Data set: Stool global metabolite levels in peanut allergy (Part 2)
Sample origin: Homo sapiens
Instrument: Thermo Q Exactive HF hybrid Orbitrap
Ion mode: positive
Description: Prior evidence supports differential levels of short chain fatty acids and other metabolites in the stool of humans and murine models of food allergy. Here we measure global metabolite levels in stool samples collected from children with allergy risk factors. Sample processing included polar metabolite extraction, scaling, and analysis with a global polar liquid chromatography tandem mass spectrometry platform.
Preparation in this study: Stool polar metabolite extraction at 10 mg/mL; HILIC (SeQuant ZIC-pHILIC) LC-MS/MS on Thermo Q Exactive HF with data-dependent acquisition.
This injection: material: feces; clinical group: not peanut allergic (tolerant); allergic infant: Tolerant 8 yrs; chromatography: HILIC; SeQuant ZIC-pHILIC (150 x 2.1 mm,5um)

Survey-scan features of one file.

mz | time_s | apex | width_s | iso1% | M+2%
218.139 | 346 | 5.2e5 | 26 | - | -
377.144 | 346 | 4.0e5 | 27 | 19 | -
239.140 | 346 | 2.9e5 | 35 | - | -
228.124 | 346 | 1.7e5 | 34 | - | -
313.091 | 346 | 1.7e5 | 33 | - | -
154.061 | 346 | 1.5e5 | 10 | - | -
279.136 | 346 | 1.4e5 | 50 | - | -
129.055 | 346 | 1.4e5 | 32 | - | -
256.190 | 346 | 1.4e5 | 41 | - | -
222.080 | 347 | 5.6e5 | 16 | - | -
264.091 | 347 | 3.1e5 | 21 | - | -
210.113 | 347 | 2.7e5 | 31 | - | -
234.078 | 347 | 2.5e5 | 18 | - | -
244.119 | 347 | 2.3e5 | 35 | - | -
178.090 | 347 | 2.1e5 | 19 | - | -
124.076 | 347 | 2.0e5 | 16 | - | -
216.124 | 347 | 1.8e5 | 6 | - | -
259.167 | 347 | 1.8e5 | 22 | - | -
213.099 | 347 | 1.7e5 | 38 | - | -
155.046 | 347 | 1.3e5 | 29 | - | -
198.134 | 349 | 7.7e5 | 23 | - | -
144.983 | 349 | 2.3e5 | 14 | - | -
171.085 | 349 | 1.9e5 | 32 | - | -
137.071 | 350 | 3.8e5 | 23 | - | -
203.090 | 350 | 3.8e5 | 19 | - | -
216.087 | 350 | 2.4e5 | 29 | - | -
132.102 | 350 | 2.2e5 | 12 | - | -
226.119 | 350 | 2.1e5 | 9 | - | -
243.085 | 350 | 2.0e5 | 21 | - | -
131.071 | 350 | 1.9e5 | 20 | - | -
152.035 | 350 | 1.9e5 | 7 | - | -
272.125 | 350 | 1.6e5 | 21 | - | -
101.080 | 350 | 1.4e5 | 11 | - | -
244.117 | 351 | 2.4e5 | 35 | - | -
118.087 | 351 | 1.9e5 | 30 | - | -
284.133 | 351 | 1.6e5 | 35 | - | -
252.086 | 351 | 1.4e5 | 18 | - | -
256.119 | 353 | 7.3e5 | 21 | - | -
116.093 | 353 | 3.7e5 | 12 | - | -
234.076 | 353 | 3.1e5 | 15 | - | -
218.139 | 353 | 2.9e5 | 20 | - | -
254.101 | 353 | 2.8e5 | 35 | - | -
242.103 | 353 | 2.6e5 | 13 | - | -
286.128 | 353 | 2.5e5 | 23 | - | -
124.076 | 353 | 2.4e5 | 8 | - | -
218.102 | 353 | 2.2e5 | 22 | - | -
236.091 | 353 | 1.9e5 | 48 | - | -
539.230 | 353 | 1.8e5 | 52 | - | -
259.164 | 353 | 1.7e5 | 27 | - | -
264.221 | 353 | 1.6e5 | 33 | - | -
278.123 | 353 | 1.5e5 | 55 | - | -
255.135 | 353 | 1.4e5 | 64 | - | -
278.210 | 353 | 1.4e5 | 36 | - | -
229.155 | 354 | 7.7e5 | 12 | 13 | -
152.129 | 354 | 7.1e5 | 32 | - | -
231.134 | 354 | 6.4e5 | 22 | - | -
187.061 | 354 | 5.1e5 | 23 | - | -
387.124 | 354 | 4.8e5 | 23 | 19 | -
116.048 | 354 | 3.7e5 | 19 | - | -
190.145 | 354 | 3.3e5 | 9 | - | -
234.135 | 354 | 3.2e5 | 13 | - | -
135.085 | 354 | 2.8e5 | 7 | - | -
152.071 | 354 | 2.7e5 | 25 | - | -
218.103 | 354 | 2.6e5 | 42 | - | -
266.149 | 354 | 2.3e5 | 22 | - | -
202.181 | 354 | 2.2e5 | 15 | - | -
114.038 | 354 | 2.1e5 | 14 | - | -
250.092 | 354 | 2.0e5 | 26 | - | -
157.086 | 354 | 1.9e5 | 29 | - | -
163.133 | 354 | 1.9e5 | 16 | - | -
284.135 | 354 | 1.6e5 | 12 | - | -
289.174 | 354 | 1.6e5 | 19 | - | -
238.072 | 354 | 1.5e5 | 22 | - | -
313.088 | 354 | 1.5e5 | 50 | - | -
247.166 | 354 | 1.4e5 | 23 | - | -
278.125 | 354 | 1.4e5 | 27 | - | -
247.138 | 354 | 1.4e5 | 23 | - | -
261.096 | 356 | 5.0e5 | 29 | - | -
261.093 | 356 | 5.0e5 | 19 | - | -
150.078 | 356 | 3.9e5 | 16 | - | -
206.102 | 356 | 3.4e5 | 22 | - | -
199.108 | 356 | 3.3e5 | 11 | - | -
314.206 | 356 | 2.5e5 | 37 | - | -
171.150 | 356 | 2.2e5 | 28 | - | -
228.122 | 356 | 1.7e5 | 27 | - | -
203.092 | 356 | 1.6e5 | 16 | - | -
286.125 | 356 | 1.5e5 | 22 | - | -
141.066 | 356 | 1.5e5 | 21 | - | -
200.128 | 356 | 1.5e5 | 26 | - | -
366.156 | 356 | 1.5e5 | 22 | - | -
245.101 | 356 | 1.4e5 | 12 | - | -
230.103 | 357 | 5.5e5 | 32 | - | -
209.129 | 357 | 4.5e5 | 20 | - | -
229.119 | 357 | 4.4e5 | 25 | - | -
382.173 | 357 | 4.2e5 | 40 | - | -
387.128 | 357 | 4.2e5 | 37 | 21 | -
308.135 | 357 | 4.0e5 | 50 | - | -
236.112 | 357 | 3.9e5 | 23 | - | -
137.071 | 357 | 3.0e5 | 8 | - | -
98.061 | 357 | 2.8e5 | 24 | - | -
126.056 | 357 | 2.8e5 | 13 | - | -
199.083 | 357 | 2.4e5 | 16 | - | -
143.071 | 357 | 2.0e5 | 19 | - | -
236.093 | 357 | 1.9e5 | 26 | - | -
232.119 | 357 | 1.9e5 | 64 | - | -
80.038 | 357 | 1.8e5 | 10 | - | -
366.153 | 357 | 1.6e5 | 23 | - | -
214.118 | 357 | 1.4e5 | 29 | - | -
247.109 | 357 | 1.3e5 | 7 | - | -
256.138 | 358 | 7.6e5 | 22 | - | -
215.103 | 358 | 3.4e5 | 25 | - | -
174.149 | 358 | 3.4e5 | 26 | - | -
172.061 | 358 | 3.2e5 | 22 | - | -
314.209 | 358 | 3.1e5 | 34 | - | -
255.097 | 358 | 2.4e5 | 22 | - | -
250.095 | 358 | 2.3e5 | 22 | - | -
306.120 | 358 | 2.0e5 | 45 | - | -
240.122 | 358 | 1.6e5 | 27 | - | -
201.123 | 358 | 1.5e5 | 31 | - | -
182.118 | 358 | 1.5e5 | 19 | - | -
237.124 | 358 | 1.3e5 | 31 | - | -
190.050 | 360 | 7.0e5 | 26 | 12 | -
222.087 | 360 | 3.5e5 | 10 | - | -
221.103 | 360 | 3.2e5 | 21 | - | -
295.164 | 360 | 3.0e5 | 40 | 28 | -
163.133 | 360 | 2.0e5 | 12 | - | -
255.099 | 360 | 1.8e5 | 30 | - | -
264.066 | 360 | 1.7e5 | 29 | - | -
160.060 | 360 | 1.7e5 | 21 | - | -
240.143 | 360 | 1.5e5 | 29 | - | -
157.098 | 361 | 8.0e5 | 21 | - | -
235.180 | 361 | 6.7e5 | 49 | - | -
236.114 | 361 | 4.4e5 | 21 | - | -
182.082 | 361 | 4.0e5 | 22 | - | -
185.081 | 361 | 3.9e5 | 30 | - | -
224.093 | 361 | 3.6e5 | 14 | - | -
248.112 | 361 | 3.2e5 | 29 | - | -
150.113 | 361 | 3.1e5 | 18 | - | -
229.065 | 361 | 2.3e5 | 20 | - | -
150.092 | 361 | 1.8e5 | 18 | - | -
270.096 | 361 | 1.7e5 | 25 | - | -
92.071 | 361 | 1.6e5 | 18 | - | -
256.140 | 362 | 7.7e5 | 24 | 12 | -
300.157 | 362 | 5.2e5 | 45 | 17 | -
88.022 | 362 | 3.2e5 | 15 | - | -
203.092 | 362 | 2.4e5 | 12 | - | -
178.054 | 362 | 2.2e5 | 28 | - | -
284.111 | 362 | 1.8e5 | 33 | - | -
139.039 | 362 | 1.8e5 | 14 | - | -
205.091 | 362 | 1.8e5 | 19 | - | -
271.128 | 362 | 1.5e5 | 50 | - | -
319.127 | 362 | 1.3e5 | 35 | - | -
132.066 | 364 | 6.2e5 | 14 | - | -
268.105 | 364 | 5.1e5 | 20 | - | -
382.169 | 364 | 5.1e5 | 32 | 17 | -
295.167 | 364 | 3.5e5 | 29 | 24 | -
217.118 | 364 | 2.9e5 | 25 | - | -
251.115 | 364 | 2.8e5 | 20 | - | -
267.135 | 364 | 2.6e5 | 41 | - | -
132.102 | 364 | 2.1e5 | 17 | - | -
256.083 | 364 | 1.6e5 | 25 | - | -
260.114 | 364 | 1.4e5 | 18 | - | -
183.034 | 364 | 1.4e5 | 15 | - | -
268.103 | 365 | 6.8e5 | 18 | - | -
213.087 | 365 | 4.4e5 | 26 | - | -
169.097 | 365 | 4.4e5 | 18 | - | -
229.155 | 365 | 4.3e5 | 19 | - | -
243.135 | 365 | 3.3e5 | 37 | - | -
267.133 | 365 | 3.2e5 | 47 | - | -
251.113 | 365 | 3.1e5 | 17 | - | -
229.064 | 365 | 2.8e5 | 22 | - | -
306.117 | 365 | 2.4e5 | 34 | - | -
289.120 | 365 | 2.3e5 | 25 | - | -
118.087 | 365 | 2.2e5 | 17 | - | -
266.104 | 365 | 1.7e5 | 24 | - | -
221.101 | 367 | 2.4e5 | 22 | - | -
297.146 | 367 | 1.6e5 | 117 | - | -
248.114 | 368 | 3.0e5 | 19 | - | -
228.087 | 369 | 4.7e5 | 7 | - | -
187.036 | 369 | 1.6e5 | 16 | - | -
214.091 | 369 | 1.4e5 | 56 | - | -
170.056 | 371 | 6.1e5 | 16 | - | -
257.113 | 371 | 5.9e5 | 21 | 11 | -
222.088 | 371 | 4.9e5 | 23 | - | -
300.154 | 371 | 4.5e5 | 44 | - | -
99.056 | 371 | 3.9e5 | 17 | - | -
230.103 | 371 | 3.7e5 | 29 | 17 | -
208.117 | 371 | 3.2e5 | 8 | - | -
111.056 | 371 | 2.6e5 | 33 | - | -
101.080 | 371 | 2.4e5 | 8 | - | -
217.068 | 371 | 2.4e5 | 20 | - | -
188.080 | 371 | 2.2e5 | 11 | - | -
227.140 | 371 | 2.1e5 | 22 | - | -
256.080 | 371 | 1.8e5 | 43 | - | -
224.139 | 371 | 1.8e5 | 11 | - | -
153.066 | 371 | 1.7e5 | 29 | - | -
191.103 | 371 | 1.6e5 | 21 | - | -
195.113 | 371 | 1.5e5 | 27 | - | -
200.129 | 371 | 1.3e5 | 21 | - | -
202.108 | 372 | 6.7e5 | 38 | - | -
